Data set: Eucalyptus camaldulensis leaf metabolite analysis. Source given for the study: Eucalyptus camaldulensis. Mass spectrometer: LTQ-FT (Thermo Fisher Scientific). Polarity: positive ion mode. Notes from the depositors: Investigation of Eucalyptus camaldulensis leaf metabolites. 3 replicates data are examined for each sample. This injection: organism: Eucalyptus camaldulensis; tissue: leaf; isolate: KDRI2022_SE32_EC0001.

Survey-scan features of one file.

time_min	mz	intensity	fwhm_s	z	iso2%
22.84	743.204	2.3e5	10	1	6
22.84	765.186	8.7e4	12	1	-
22.87	355.094	2.0e5	11	1	2
22.89	355.103	8.3e5	10	1	1
22.99	377.178	7.0e4	16	-	-
23.03	235.181	8.9e4	29	-	-
23.14	371.168	1.2e5	8	1	6
23.28	457.132	6.1e5	6	1	3
23.28	452.176	3.0e5	4	1	3
23.33	452.177	3.8e5	6	1	2
23.33	435.150	1.8e5	9	1	-
23.33	457.118	1.4e5	9	1	-
23.33	376.038	1.3e5	9	1	-
23.61	355.137	8.9e4	11	1	-
23.67	376.038	1.7e5	26	-	-
23.67	235.181	8.6e4	28	1	-
23.75	531.205	1.5e5	6	-	-
23.80	509.223	7.5e4	12	1	-
23.82	526.250	1.3e5	12	1	-
23.82	1123.679	7.0e4	145	1	25
23.85	376.039	1.4e5	9	1	-
23.87	356.183	7.8e4	13	1	-
23.92	361.147	6.3e5	13	1	3
23.92	699.306	3.6e5	10	1	8
23.92	356.192	3.1e5	10	1	-
23.92	694.350	2.6e5	10	1	-
23.92	361.138	1.4e5	13	1	-
23.92	527.218	9.8e4	9	2	-
23.92	361.144	9.0e4	13	1	18
23.92	677.324	7.8e4	10	1	-
23.92	699.273	7.3e4	10	1	-
23.92	696.297	6.8e4	7	2	-
24.02	501.195	9.7e4	12	1	-
24.15	355.102	1.3e6	12	1	2
24.20	355.103	1.4e6	11	1	2
24.20	731.180	7.2e5	10	1	11
24.20	377.084	3.2e5	10	1	-
24.20	355.094	3.1e5	10	1	-
24.20	372.129	2.3e5	10	1	-
24.20	726.225	2.2e5	10	1	7
